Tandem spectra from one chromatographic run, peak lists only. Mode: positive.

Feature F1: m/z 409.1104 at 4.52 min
[
1. 56.9680:4
2. 70.9391:3
3. 83.0981:2
4. 83.9780:2
5. 97.1280:4
6. 131.1380:3
7. 159.0111:2
8. 167.1061:7
9. 175.1581:4
10. 193.2000:3
11. 214.9451:5
12. 222.7931:3
13. 227.2740:3
14. 229.0220:100
15. 230.9041:6
16. 242.9691:5
17. 246.9260:3
18. 271.0280:76
19. 281.1301:8
20. 288.7281:5
21. 289.1170:4
22. 348.7460:4
23. 349.2470:4
24. 362.8530:4
25. 373.3490:2
26. 385.2360:3
27. 391.1810:6
28. 392.0170:2
]

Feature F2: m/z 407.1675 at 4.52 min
[
1. 90.9670:19
2. 102.0911:96
3. 123.1640:51
4. 143.0971:20
5. 149.9340:20
6. 184.1361:31
7. 187.1830:15
8. 206.1291:27
9. 221.2600:23
10. 223.1721:18
11. 242.0311:19
12. 245.2400:24
13. 251.0820:19
14. 255.1980:17
15. 269.1060:29
16. 284.0710:41
17. 290.9921:24
18. 292.8300:24
19. 294.9060:26
20. 301.7031:16
21. 307.1230:28
22. 334.8300:100
23. 337.3720:60
24. 338.7530:18
25. 346.8940:19
26. 356.7691:33
27. 371.1620:29
28. 389.0830:41
]

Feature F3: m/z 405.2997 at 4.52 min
[
1. 57.0250:25
2. 71.0660:100
3. 85.0630:15
4. 91.8810:13
5. 127.0551:16
6. 142.9491:26
7. 149.0111:52
8. 172.9030:15
9. 195.9980:13
10. 217.9270:16
11. 221.1860:16
12. 223.0030:30
13. 223.9881:25
14. 225.0100:47
15. 225.9750:65
16. 226.9410:52
17. 228.1070:59
18. 239.1820:57
19. 240.2321:16
20. 241.0600:32
21. 242.0180:28
22. 247.2010:26
23. 297.1890:18
24. 298.0370:40
25. 300.0481:17
26. 302.0190:14
27. 310.0981:15
28. 334.3011:13
]

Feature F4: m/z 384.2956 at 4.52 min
[
1. 58.8970:28
2. 87.9940:13
3. 94.9340:18
4. 97.1190:10
5. 102.0461:100
6. 117.0770:22
7. 141.9321:12
8. 143.0050:19
9. 161.0621:11
10. 184.1260:14
11. 185.0841:11
12. 192.8991:10
13. 201.9500:22
14. 216.0060:23
15. 217.0671:10
16. 227.1270:10
17. 234.2640:22
18. 241.9950:10
19. 242.8240:9
20. 243.1660:13
21. 260.9450:19
22. 284.0890:18
23. 284.7840:29
24. 285.1741:15
25. 334.2080:13
26. 335.2620:13
27. 342.2070:12
28. 374.2161:13
]

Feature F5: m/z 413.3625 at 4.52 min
[
1. 54.9590:24
2. 56.8960:82
3. 71.0690:100
4. 81.0810:16
5. 85.0410:66
6. 96.9821:17
7. 101.0440:18
8. 102.0400:51
9. 109.0910:17
10. 111.0160:23
11. 121.0570:19
12. 128.9861:43
13. 140.1191:21
14. 146.9871:34
15. 170.9610:20
16. 177.1860:27
17. 184.0431:59
18. 189.0720:60
19. 202.8231:16
20. 213.1240:20
21. 221.8220:20
22. 282.8620:23
23. 283.9011:23
24. 301.2621:93
25. 329.2070:18
26. 336.0710:16
27. 352.3401:33
28. 354.0730:19
]

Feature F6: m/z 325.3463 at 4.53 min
[
1. 55.0360:23
2. 57.0141:100
3. 58.8951:12
4. 68.9370:21
5. 71.0700:32
6. 81.0900:10
7. 83.0311:21
8. 84.9951:38
9. 85.9970:27
10. 91.0800:9
11. 95.1151:26
12. 97.0000:40
13. 109.0890:22
14. 111.0680:21
15. 113.1300:9
16. 116.0360:10
17. 123.0640:23
18. 125.0601:29
19. 131.0081:8
20. 138.1270:11
21. 165.0470:10
22. 186.8760:12
23. 221.2490:12
24. 223.0880:11
25. 234.2340:9
26. 247.2180:12
27. 289.1521:20
28. 307.1861:30
]

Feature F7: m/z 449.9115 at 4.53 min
[
1. 62.0490:8
2. 73.0681:22
3. 75.0001:15
4. 98.9371:100
5. 102.1391:16
6. 184.1390:7
7. 207.1720:11
8. 208.9430:43
9. 210.1900:8
10. 210.9880:68
11. 229.0040:8
12. 283.9070:14
13. 284.9820:10
14. 301.9880:8
15. 318.8300:13
16. 320.8040:27
17. 323.0490:15
18. 334.7780:25
19. 346.0341:7
20. 355.0290:46
21. 356.2470:9
22. 364.2690:11
23. 365.2650:12
24. 399.8070:13
25. 415.2390:9
26. 432.6920:25
27. 433.0780:9
28. 441.1471:15
]

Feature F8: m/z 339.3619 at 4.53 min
[
1. 56.9830:100
2. 68.8960:21
3. 70.9500:45
4. 73.0131:18
5. 80.9360:16
6. 83.1100:23
7. 85.0860:12
8. 88.0140:12
9. 95.0650:13
10. 99.0831:12
11. 109.1330:19
12. 110.8830:16
13. 123.1230:36
14. 135.0420:19
15. 136.9600:21
16. 142.1531:11
17. 145.1621:16
18. 173.0900:26
19. 193.2280:14
20. 200.9990:13
21. 203.1610:13
22. 216.0110:43
23. 221.0840:12
24. 254.9311:13
25. 269.2440:19
26. 279.3221:12
27. 286.3280:12
28. 321.3330:21
]

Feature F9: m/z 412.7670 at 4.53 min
[
1. 57.0410:39
2. 58.0430:22
3. 71.0891:22
4. 81.0820:28
5. 88.0050:13
6. 91.0370:32
7. 110.0901:15
8. 123.1600:52
9. 162.1810:12
10. 202.0451:100
11. 208.9930:14
12. 216.9691:16
13. 219.1770:18
14. 223.2050:13
15. 227.0400:30
16. 228.0720:13
17. 228.7551:14
18. 230.9450:34
19. 243.0941:20
20. 248.9260:24
21. 282.9360:12
22. 312.7171:73
23. 316.9860:51
24. 321.7260:17
25. 342.9970:29
26. 343.8650:13
27. 344.8020:20
28. 354.7460:12
]

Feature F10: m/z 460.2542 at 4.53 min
[
1. 72.9240:41
2. 86.0761:17
3. 91.0430:39
4. 119.1501:15
5. 148.9980:80
6. 150.0350:38
7. 167.0860:99
8. 168.2180:23
9. 216.0460:83
10. 221.1040:63
11. 221.9890:51
12. 224.9710:100
13. 226.0340:93
14. 227.0441:22
15. 239.0260:84
16. 240.1270:65
17. 246.1170:39
18. 281.0870:21
19. 282.1840:20
20. 285.9690:16
21. 295.1741:14
22. 296.1201:36
23. 298.8970:25
24. 299.2360:38
25. 299.7440:36
26. 300.1660:29
27. 360.1820:19
28. 415.0991:13
]

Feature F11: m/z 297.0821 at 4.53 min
[
1. 54.9370:67
2. 56.9621:44
3. 72.9890:34
4. 80.9611:51
5. 81.9620:21
6. 83.0780:47
7. 84.0040:13
8. 85.9470:15
9. 88.0610:13
10. 91.0690:26
11. 93.0100:17
12. 98.0040:13
13. 99.0270:43
14. 121.9341:24
15. 123.1150:27
16. 156.9580:19
17. 164.0830:17
18. 208.8580:15
19. 225.9990:100
20. 227.0361:83
21. 227.8480:65
22. 228.2050:73
23. 228.9541:24
24. 252.1020:15
25. 253.2330:13
26. 280.0301:62
27. 282.1181:15
28. 283.9910:50
]

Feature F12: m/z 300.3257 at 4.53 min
[
1. 57.0571:32
2. 58.0270:11
3. 61.9520:18
4. 81.0301:36
5. 84.0730:24
6. 85.0821:23
7. 86.1200:29
8. 89.0280:8
9. 95.0590:7
10. 99.0850:16
11. 102.0600:82
12. 111.0711:10
13. 114.9831:24
14. 123.0861:100
15. 125.1071:6
16. 126.0381:10
17. 143.1140:99
18. 144.9741:15
19. 159.0590:34
20. 177.0611:8
21. 184.0371:12
22. 193.0540:48
23. 202.1460:81
24. 216.0470:85
25. 245.0010:17
26. 250.2020:26
27. 282.2920:11
28. 284.2131:8
]

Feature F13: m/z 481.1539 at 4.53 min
[
1. 70.0600:39
2. 90.9720:100
3. 97.1330:40
4. 158.9360:60
5. 228.1330:37
6. 228.7450:60
7. 240.8350:46
8. 241.1480:45
9. 242.0501:44
10. 242.9460:46
11. 277.0840:47
12. 282.9340:46
13. 300.8410:38
14. 301.1760:57
15. 331.4130:35
16. 342.7510:39
17. 344.9420:39
18. 366.6980:37
19. 373.2030:46
20. 374.3890:39
21. 407.3101:48
22. 412.8251:65
23. 420.7930:46
24. 423.1530:35
25. 435.2901:78
26. 436.9661:38
27. 445.0580:41
28. 446.4090:45
]

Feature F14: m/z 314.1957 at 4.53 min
[
1. 56.9491:3
2. 79.0840:5
3. 81.0630:45
4. 83.0340:2
5. 91.0321:62
6. 92.0490:41
7. 99.0990:14
8. 100.0920:3
9. 122.9891:2
10. 149.0250:29
11. 150.0011:22
12. 153.0171:4
13. 225.1461:100
14. 226.0260:2
]

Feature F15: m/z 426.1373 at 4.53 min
[
1. 58.9910:2
2. 68.9420:4
3. 70.9920:4
4. 98.9470:3
5. 100.9990:10
6. 140.1070:3
7. 202.1121:6
8. 204.0850:2
9. 222.0430:3
10. 225.8811:4
11. 228.1870:2
12. 229.0050:100
13. 229.8610:3
14. 230.9591:8
15. 243.8541:7
16. 271.0070:69
17. 284.7760:9
18. 285.2460:2
19. 288.8121:3
20. 289.2130:2
21. 348.2530:2
22. 349.0001:27
23. 367.0750:2
24. 382.3970:3
25. 408.2081:3
]

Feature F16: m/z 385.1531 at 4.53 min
[
1. 72.9931:19
2. 148.9830:16
3. 161.8300:30
4. 167.1010:27
5. 167.9300:12
6. 169.0261:9
7. 171.8360:14
8. 190.0211:9
9. 193.0401:15
10. 218.0650:10
11. 221.0160:16
12. 223.0970:57
13. 225.1590:49
14. 226.1171:28
15. 227.0430:100
16. 228.9650:27
17. 239.0960:19
18. 240.0510:18
19. 240.9990:59
20. 245.9170:57
21. 257.2440:14
22. 264.1570:11
23. 282.9800:8
24. 284.9570:11
25. 297.1390:20
26. 298.1820:11
27. 299.1830:31
28. 300.9240:14
]

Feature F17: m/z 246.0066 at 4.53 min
[
1. 54.9350:11
2. 68.9510:50
3. 73.0391:13
4. 83.0161:7
5. 83.9891:10
6. 85.0261:5
7. 97.1101:18
8. 99.1280:12
9. 100.8761:9
10. 102.0680:15
11. 109.0441:8
12. 111.0960:6
13. 112.0670:5
14. 115.0400:100
15. 140.9611:7
16. 145.0220:10
17. 146.0250:6
18. 159.9861:7
19. 162.0130:25
20. 163.8620:12
21. 164.1871:11
22. 172.0300:5
23. 188.9191:6
24. 202.0851:6
25. 204.0850:8
26. 204.9920:11
27. 217.9200:16
28. 223.2041:11
]

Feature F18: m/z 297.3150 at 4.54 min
[
1. 54.9561:41
2. 56.9521:20
3. 58.9080:3
4. 66.9540:4
5. 69.1010:14
6. 71.0000:12
7. 73.0100:24
8. 74.9110:8
9. 81.0780:27
10. 83.0820:6
11. 85.0430:13
12. 86.9170:4
13. 91.0621:20
14. 93.0780:8
15. 95.0480:11
16. 97.0490:13
17. 109.1290:10
18. 119.1150:4
19. 225.0201:34
20. 225.9570:9
21. 227.0820:100
22. 228.0530:5
23. 229.0790:6
24. 251.1290:4
25. 279.1010:4
26. 280.6880:4
27. 280.9940:5
28. 283.0201:16
]

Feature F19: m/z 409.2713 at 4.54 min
[
1. 56.8900:9
2. 69.0090:4
3. 71.0440:4
4. 83.0250:3
5. 84.9611:3
6. 100.9511:8
7. 111.0500:4
8. 165.1801:3
9. 167.0560:3
10. 167.9711:3
11. 209.1960:3
12. 210.9831:4
13. 212.8090:3
14. 229.0440:100
15. 237.1990:2
16. 269.7120:4
17. 270.9880:96
18. 273.2070:5
19. 315.0090:4
20. 318.9740:3
21. 327.0760:8
22. 333.0440:3
23. 345.3310:3
24. 349.0780:10
25. 351.2201:5
26. 373.3201:5
27. 380.3940:4
28. 391.2260:5
]

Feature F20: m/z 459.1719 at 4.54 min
[
1. 91.0610:41
2. 123.1330:10
3. 148.9420:88
4. 149.9460:25
5. 166.1560:13
6. 166.8370:23
7. 167.1420:14
8. 167.8930:15
9. 203.1970:16
10. 215.9380:47
11. 221.0661:60
12. 221.9951:29
13. 224.9860:100
14. 225.9560:69
15. 226.9591:13
16. 227.9520:11
17. 239.0930:88
18. 239.7770:66
19. 240.1841:31
20. 246.0031:40
21. 281.1040:14
22. 282.0181:16
23. 295.2620:12
24. 295.9950:29
25. 299.2340:47
26. 300.1320:71
27. 368.8481:10
28. 370.0001:22
]

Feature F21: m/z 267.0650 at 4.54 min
[
1. 56.9251:29
2. 67.0380:6
3. 68.9030:8
4. 71.0651:9
5. 81.0680:15
6. 83.0300:10
7. 84.9220:92
8. 93.0900:5
9. 95.0301:15
10. 97.0541:8
11. 98.9920:16
12. 103.0171:11
13. 105.0461:7
14. 106.9041:7
15. 109.1121:12
16. 123.0881:15
17. 125.1030:5
18. 137.0251:5
19. 143.1240:7
20. 147.0431:5
21. 151.0680:11
22. 160.9691:8
23. 175.0260:5
24. 191.0591:7
25. 209.2390:6
26. 226.0170:38
27. 244.0140:100
28. 249.1670:17
]

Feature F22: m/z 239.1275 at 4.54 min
[
1. 42.9021:10
2. 56.9590:25
3. 58.9690:16
4. 69.0901:20
5. 70.9941:15
6. 73.0140:46
7. 81.0551:19
8. 83.0470:15
9. 85.0810:15
10. 89.0320:51
11. 91.0790:60
12. 95.0500:18
13. 105.0601:42
14. 109.0951:21
15. 119.1210:11
16. 120.9980:10
17. 123.0460:27
18. 125.0521:16
19. 133.0721:21
20. 149.1711:10
21. 151.0811:16
22. 154.9551:10
23. 161.1010:10
24. 163.0051:28
25. 165.0390:11
26. 179.0331:15
27. 183.1950:8
28. 221.1201:100
]

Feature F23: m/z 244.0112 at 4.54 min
[
1. 54.9610:17
2. 56.9730:8
3. 69.0040:5
4. 80.9880:6
5. 83.0190:12
6. 84.0581:29
7. 84.9221:14
8. 86.0020:10
9. 87.0061:4
10. 95.0230:5
11. 99.0830:23
12. 101.0621:6
13. 101.8800:7
14. 133.0630:6
15. 139.9380:10
16. 144.9440:17
17. 146.8990:5
18. 148.9570:6
19. 160.9450:11
20. 163.1040:14
21. 175.1071:6
22. 187.0180:4
23. 188.8490:4
24. 199.0741:5
25. 204.0341:97
26. 217.1551:4
27. 222.0401:100
28. 227.0530:15
]

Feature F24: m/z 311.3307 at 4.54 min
[
1. 57.0370:14
2. 59.0121:4
3. 69.0491:4
4. 73.0070:22
5. 83.0460:5
6. 84.9330:3
7. 91.1060:21
8. 95.0300:4
9. 97.0420:3
10. 101.0510:3
11. 109.0850:2
12. 127.1161:2
13. 208.9250:2
14. 221.0370:86
15. 225.0080:45
16. 227.0190:8
17. 238.1411:3
18. 239.0320:100
19. 246.8740:2
20. 293.2480:4
]

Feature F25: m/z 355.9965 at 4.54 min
[
1. 57.0030:14
2. 71.0010:5
3. 72.9731:66
4. 74.0230:14
5. 74.9210:4
6. 83.0071:5
7. 84.9540:6
8. 87.0580:4
9. 91.0280:79
10. 91.9660:26
11. 108.0941:8
12. 111.0970:4
13. 142.9800:5
14. 161.0841:7
15. 177.1081:4
16. 214.9130:19
17. 232.8171:40
18. 249.1631:13
19. 250.7270:4
20. 251.1220:3
21. 269.1220:8
22. 269.7191:4
23. 270.1070:15
24. 284.8890:23
25. 285.2560:20
26. 285.9460:100
27. 302.9980:3
28. 304.0020:4
]

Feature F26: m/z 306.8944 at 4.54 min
[
1. 70.9420:8
2. 81.1091:9
3. 82.9920:6
4. 84.9830:19
5. 86.1210:9
6. 89.0030:12
7. 90.8640:55
8. 102.0530:16
9. 109.1171:6
10. 111.0730:8
11. 120.9881:100
12. 123.1431:16
13. 141.0670:7
14. 149.1891:17
15. 156.0341:7
16. 163.1000:18
17. 170.8030:13
18. 176.9360:11
19. 179.1320:11
20. 179.7800:9
21. 197.1670:6
22. 213.0710:21
23. 219.1761:7
24. 247.0600:8
25. 248.7781:7
26. 250.7550:6
27. 260.9641:10
28. 289.3511:25
]

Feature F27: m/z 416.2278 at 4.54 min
[
1. 71.0530:8
2. 84.0391:2
3. 84.9721:4
4. 91.0350:12
5. 99.9930:3
6. 101.0110:5
7. 107.0810:3
8. 119.0581:100
9. 120.0120:51
10. 123.0880:8
11. 128.9471:6
12. 147.0920:14
13. 201.8550:9
14. 216.0610:18
15. 344.8880:3
16. 345.9241:10
17. 382.9360:5
]

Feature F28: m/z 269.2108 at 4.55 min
[
1. 42.9390:2
2. 54.9160:35
3. 56.9370:13
4. 68.9660:6
5. 70.9691:6
6. 80.9550:4
7. 83.0050:7
8. 85.0310:5
9. 97.0591:3
10. 98.9980:100
11. 107.0800:3
12. 109.1050:3
13. 122.9770:3
14. 125.0650:3
15. 153.0560:3
16. 209.2360:3
17. 213.0211:3
18. 251.1800:2
19. 251.9151:2
]

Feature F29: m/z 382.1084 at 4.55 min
[
1. 59.0491:50
2. 72.9470:29
3. 91.0520:19
4. 101.0121:69
5. 115.1550:49
6. 119.8981:16
7. 125.1610:12
8. 141.8510:13
9. 148.8810:22
10. 163.8470:53
11. 164.1990:12
12. 177.0540:11
13. 197.0010:20
14. 225.8811:14
15. 226.7840:12
16. 231.1000:11
17. 239.1370:21
18. 241.0240:100
19. 259.0861:14
20. 273.2350:14
21. 285.8020:11
22. 294.9881:24
23. 295.7501:22
24. 299.8600:19
25. 336.2821:12
26. 338.3240:17
27. 339.9760:27
28. 364.2010:29
]

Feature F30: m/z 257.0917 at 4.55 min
[
1. 54.9090:13
2. 56.9961:59
3. 57.9290:21
4. 67.0960:10
5. 69.0110:13
6. 71.0540:22
7. 79.0121:9
8. 81.0230:52
9. 84.0561:23
10. 85.0750:17
11. 95.0400:26
12. 97.0691:14
13. 99.0480:10
14. 102.0760:100
15. 108.0571:23
16. 109.0680:11
17. 121.1400:9
18. 123.0990:80
19. 137.0790:10
20. 142.0520:25
21. 143.0170:34
22. 145.0470:26
23. 147.0520:11
24. 184.1271:11
25. 193.0991:28
26. 202.0990:57
27. 227.0881:15
28. 245.1300:14
]

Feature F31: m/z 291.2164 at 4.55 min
[
1. 56.9690:16
2. 57.9180:10
3. 58.9321:14
4. 62.0150:5
5. 71.0521:6
6. 81.0281:8
7. 95.0970:7
8. 97.0280:10
9. 98.8941:5
10. 101.0301:100
11. 102.1420:21
12. 104.9900:3
13. 108.9180:4
14. 123.1600:33
15. 137.0610:3
16. 143.0440:12
17. 145.0310:12
18. 148.9930:19
19. 180.9341:9
20. 201.0761:6
21. 202.0560:21
22. 206.1990:6
23. 222.2190:9
24. 242.9661:7
25. 256.8900:3
26. 258.1251:4
27. 265.1550:4
28. 275.2710:7
]

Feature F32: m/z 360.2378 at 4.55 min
[
1. 55.0031:6
2. 57.0410:8
3. 72.9000:8
4. 84.0001:7
5. 85.0471:8
6. 88.0110:6
7. 95.0971:8
8. 97.0991:6
9. 98.9910:65
10. 100.0400:15
11. 101.0110:18
12. 102.1220:54
13. 105.0050:13
14. 123.0660:11
15. 141.9950:12
16. 163.0681:100
17. 176.9240:8
18. 189.1321:5
19. 195.1580:5
20. 215.8570:6
21. 219.9471:5
22. 239.1001:6
23. 259.9940:10
24. 270.9940:15
25. 283.2550:5
26. 304.1831:6
27. 342.0100:8
28. 343.3031:5
]

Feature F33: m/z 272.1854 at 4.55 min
[
1. 57.8920:55
2. 68.9821:35
3. 71.0371:34
4. 84.0270:18
5. 84.9820:43
6. 87.9870:13
7. 92.9941:15
8. 95.0580:22
9. 97.0440:32
10. 101.9451:15
11. 104.1250:33
12. 109.1141:22
13. 111.1021:28
14. 120.9001:18
15. 123.0860:34
16. 137.9970:15
17. 145.0470:29
18. 149.0491:13
19. 153.1921:17
20. 158.9931:16
21. 164.0150:100
22. 202.2260:13
23. 209.1330:17
24. 216.1681:14
25. 226.0230:14
26. 230.1551:21
27. 237.2140:16
28. 254.2111:46
]

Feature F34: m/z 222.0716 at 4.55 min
[
1. 72.9871:37
2. 73.9820:23
3. 87.0811:5
4. 91.0760:34
5. 92.0700:29
6. 96.0530:2
7. 166.0040:6
8. 173.8891:4
9. 201.9531:2
10. 203.9641:100
]

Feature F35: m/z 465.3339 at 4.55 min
[
1. 69.0850:14
2. 72.9410:14
3. 84.9541:12
4. 88.9610:12
5. 149.9240:18
6. 167.7961:33
7. 169.9750:18
8. 171.0050:18
9. 179.1930:34
10. 204.2210:12
11. 223.1790:35
12. 252.8901:13
13. 262.9541:19
14. 337.8410:17
15. 338.4190:18
16. 344.8381:36
17. 346.8881:25
18. 354.1290:22
19. 360.9051:39
20. 362.0940:27
21. 362.8920:85
22. 363.2550:29
23. 363.8660:14
24. 392.8670:12
25. 393.3420:22
26. 431.0791:40
27. 433.0050:100
28. 449.0670:34
]

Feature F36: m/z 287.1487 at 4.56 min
[
1. 54.9470:18
2. 56.9551:19
3. 62.9440:17
4. 64.9261:11
5. 69.0620:68
6. 71.0221:16
7. 83.0370:10
8. 84.0340:7
9. 97.1091:14
10. 98.9730:100
11. 110.9930:69
12. 117.1000:9
13. 124.9401:16
14. 135.0480:16
15. 143.1431:27
16. 160.9620:16
17. 162.0081:28
18. 162.9100:16
19. 171.0520:7
20. 175.0780:11
21. 183.0540:9
22. 215.1140:12
23. 215.9551:14
24. 224.9951:12
25. 228.9740:9
26. 243.0240:8
27. 246.1241:13
28. 269.0930:23
]

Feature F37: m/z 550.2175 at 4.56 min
[
1. 149.0541:35
2. 151.1200:14
3. 166.9230:20
4. 221.0980:45
5. 222.0770:33
6. 223.1600:47
7. 224.1650:28
8. 225.1171:51
9. 225.9170:34
10. 226.9870:33
11. 228.0241:13
12. 238.9981:87
13. 239.9951:100
14. 240.9610:60
15. 241.7551:19
16. 242.2370:26
17. 295.9620:12
18. 296.8660:12
19. 298.0511:37
20. 298.9900:11
21. 299.9810:16
22. 301.0021:25
23. 302.0420:25
24. 315.1830:13
25. 356.0690:18
26. 370.0320:16
27. 371.1241:49
28. 372.1020:52
]

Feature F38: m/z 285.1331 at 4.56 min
[
1. 54.9361:22
2. 56.8910:30
3. 68.9821:15
4. 71.0700:18
5. 80.9390:22
6. 84.1100:49
7. 84.9790:62
8. 89.0080:27
9. 94.9980:12
10. 99.0170:100
11. 102.9030:16
12. 123.1311:16
13. 141.9810:56
14. 143.0600:71
15. 144.0860:84
16. 159.9560:63
17. 160.9380:27
18. 161.8841:16
19. 169.9510:20
20. 171.8150:14
21. 216.0340:47
22. 222.8501:18
23. 225.8480:20
24. 226.1790:18
25. 243.8520:41
26. 244.1920:44
27. 267.0171:16
28. 268.9700:79
]

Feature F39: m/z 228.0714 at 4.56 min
[
1. 54.9791:100
2. 55.9311:45
3. 56.9011:11
4. 59.9171:12
5. 66.8970:4
6. 68.9870:4
7. 71.0411:4
8. 72.8801:18
9. 73.9880:9
10. 83.0220:36
11. 84.0300:29
12. 84.9331:15
13. 85.9670:9
14. 86.9270:18
15. 88.1000:11
16. 90.8840:3
17. 96.9610:2
18. 98.8880:3
19. 105.0031:6
20. 106.9510:2
21. 109.0800:5
22. 145.0730:7
23. 165.0021:3
24. 172.0450:3
25. 186.1291:4
26. 200.0850:23
27. 209.9810:3
28. 218.0960:7
]

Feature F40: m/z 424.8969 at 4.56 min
[
1. 90.9640:60
2. 99.0051:57
3. 100.0530:17
4. 164.1200:8
5. 195.0050:4
6. 207.0351:6
7. 220.9250:100
8. 238.9290:7
9. 242.9050:5
10. 268.9180:8
11. 282.9080:6
12. 283.9130:8
13. 284.9380:4
14. 288.9431:40
15. 291.1130:7
16. 302.2290:11
17. 325.3090:5
18. 335.0101:11
19. 353.2600:6
20. 356.8391:9
21. 365.0291:6
22. 366.9230:6
23. 374.4440:4
24. 375.9950:8
25. 384.7780:16
26. 385.2440:28
27. 389.2331:5
28. 397.2131:6
]

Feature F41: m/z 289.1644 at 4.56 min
[
1. 57.0500:4
2. 68.9950:2
3. 81.0540:3
4. 83.0241:2
5. 85.0160:3
6. 90.9480:100
7. 94.9440:4
8. 97.0000:2
9. 99.1101:47
10. 106.8780:2
11. 109.0940:2
12. 119.0640:4
13. 121.0140:3
14. 124.8880:2
15. 136.9300:2
16. 147.9960:24
17. 159.0710:6
18. 161.1130:3
19. 166.0620:15
20. 166.8401:2
21. 172.9970:4
22. 193.0310:3
23. 221.0740:16
24. 227.2511:3
25. 229.0870:5
26. 242.9991:3
27. 248.0961:2
28. 271.0540:10
]

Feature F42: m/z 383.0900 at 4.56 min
[
1. 57.0310:7
2. 58.9761:65
3. 84.0640:7
4. 99.1261:16
5. 126.1141:13
6. 138.8720:8
7. 142.1480:10
8. 163.8530:20
9. 166.9771:10
10. 170.0620:10
11. 184.2161:22
12. 192.8431:8
13. 201.8620:25
14. 216.0700:25
15. 216.8680:11
16. 217.1910:26
17. 227.9710:14
18. 242.1270:100
19. 243.0930:82
20. 259.0050:7
21. 260.9600:12
22. 263.1970:9
23. 274.6960:7
24. 313.0311:7
25. 337.1390:16
26. 356.1241:16
27. 366.3790:8
28. 366.9770:8
]

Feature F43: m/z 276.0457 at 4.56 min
[
1. 54.9610:8
2. 56.9451:6
3. 58.0320:4
4. 66.9530:5
5. 69.0480:5
6. 81.0590:8
7. 85.0490:5
8. 91.0480:4
9. 95.1240:5
10. 99.0270:92
11. 100.0780:9
12. 108.9501:7
13. 112.9690:4
14. 131.1360:4
15. 133.0100:5
16. 134.9231:7
17. 143.1020:5
18. 160.1440:3
19. 179.1230:5
20. 202.1010:8
21. 203.8320:24
22. 204.1451:60
23. 204.7950:4
24. 222.0380:100
25. 234.1911:11
26. 241.2410:4
27. 252.8530:6
28. 258.2671:12
]

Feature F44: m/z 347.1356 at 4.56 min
[
1. 81.0140:7
2. 88.9991:6
3. 99.0320:100
4. 102.0151:5
5. 112.9160:11
6. 116.9830:27
7. 142.0851:7
8. 142.8910:7
9. 160.8640:12
10. 169.0010:27
11. 170.9920:6
12. 181.1020:8
13. 206.9200:12
14. 207.2260:6
15. 212.0920:6
16. 223.9700:8
17. 225.0841:11
18. 227.9150:5
19. 229.1050:5
20. 249.9861:7
21. 259.1011:16
22. 267.2141:8
23. 268.2310:6
24. 287.9240:5
25. 292.2381:6
26. 301.8640:5
27. 306.1380:8
28. 331.3450:8
]

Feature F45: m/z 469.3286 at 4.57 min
[
1. 56.9011:4
2. 58.0640:5
3. 86.0480:16
4. 102.0860:100
5. 109.9310:5
6. 123.0830:4
7. 162.0100:6
8. 168.1840:59
9. 184.0431:14
10. 189.1280:4
11. 218.1900:6
12. 286.1420:13
13. 302.2740:18
14. 318.8010:5
15. 329.0870:9
16. 333.0960:6
17. 337.0830:4
18. 342.2690:4
19. 354.8351:4
20. 369.2010:6
21. 382.0460:5
22. 390.6920:6
23. 396.3470:4
24. 404.9250:6
25. 407.5000:6
26. 419.3280:4
27. 451.3360:4
28. 452.1410:8
]

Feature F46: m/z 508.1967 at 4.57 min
[
1. 81.0730:9
2. 122.8570:9
3. 137.0550:15
4. 178.8120:10
5. 198.0430:14
6. 237.1150:14
7. 243.9691:42
8. 245.1960:13
9. 246.9280:15
10. 260.9390:14
11. 279.0660:10
12. 286.9890:14
13. 294.9310:23
14. 312.8351:16
15. 331.3350:12
16. 339.9240:10
17. 355.0240:26
18. 364.9310:12
19. 368.2900:10
20. 370.1440:19
21. 373.1070:38
22. 390.7290:11
23. 423.2850:9
24. 441.1410:11
25. 449.4340:100
26. 452.9500:11
27. 456.0871:26
28. 459.2040:22
]

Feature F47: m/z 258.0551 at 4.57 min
[
1. 40.9130:7
2. 54.9540:7
3. 56.9510:15
4. 57.9001:100
5. 66.9430:7
6. 81.0300:11
7. 83.0420:11
8. 85.0370:13
9. 86.9401:8
10. 95.1281:8
11. 96.0921:7
12. 99.9710:10
13. 103.0970:10
14. 104.1050:9
15. 108.9781:8
16. 123.1330:44
17. 125.1410:13
18. 134.9260:7
19. 153.1730:9
20. 157.9940:19
21. 160.0010:7
22. 174.1010:7
23. 186.0491:12
24. 205.1520:11
25. 211.8860:17
26. 216.1060:15
27. 230.0621:72
28. 240.2510:9
]

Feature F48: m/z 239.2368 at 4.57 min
[
1. 56.9910:16
2. 58.9690:16
3. 69.0760:9
4. 71.0230:7
5. 72.9511:32
6. 81.0110:10
7. 83.1140:6
8. 85.0311:8
9. 89.0010:33
10. 95.0180:10
11. 97.0950:9
12. 105.0460:36
13. 107.0830:5
14. 109.0310:8
15. 111.1230:8
16. 119.0620:13
17. 121.1401:8
18. 123.0450:26
19. 133.0760:13
20. 143.0940:5
21. 149.1340:7
22. 160.9070:5
23. 163.0040:10
24. 164.9880:9
25. 167.0830:6
26. 179.2171:6
27. 193.0800:8
28. 221.0710:100
]

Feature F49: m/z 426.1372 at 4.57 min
[
1. 56.9081:10
2. 71.0760:13
3. 97.0380:3
4. 121.1180:11
5. 139.1481:31
6. 157.0381:2
7. 167.0710:2
8. 185.0990:31
9. 203.1440:100
]

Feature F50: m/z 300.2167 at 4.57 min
[
1. 56.9550:26
2. 58.0430:7
3. 61.9560:18
4. 67.0341:14
5. 81.0331:35
6. 84.9980:23
7. 86.0220:38
8. 95.0610:7
9. 99.0411:21
10. 102.0690:79
11. 114.8990:11
12. 123.1470:92
13. 128.1670:8
14. 140.1420:9
15. 143.0550:98
16. 144.8610:12
17. 158.9851:29
18. 165.0660:9
19. 184.1050:30
20. 193.0361:33
21. 202.1080:73
22. 216.1431:100
23. 227.1351:14
24. 245.1000:15
25. 250.0080:38
26. 265.2371:8
27. 283.2090:6
28. 283.9301:8
]

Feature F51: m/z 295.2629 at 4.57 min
[
1. 56.9400:4
2. 73.0591:20
3. 81.0230:2
4. 91.1240:25
5. 123.0981:4
6. 225.0211:100
7. 226.9671:18
8. 228.9640:2
]

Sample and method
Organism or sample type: Homo sapiens
Acquired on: Orbitrap Eclipse
Preparation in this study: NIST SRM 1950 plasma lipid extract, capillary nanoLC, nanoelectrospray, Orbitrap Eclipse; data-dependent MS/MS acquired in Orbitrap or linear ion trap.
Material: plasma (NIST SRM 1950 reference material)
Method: MS/MS in quadrupole linear ion trap
Study: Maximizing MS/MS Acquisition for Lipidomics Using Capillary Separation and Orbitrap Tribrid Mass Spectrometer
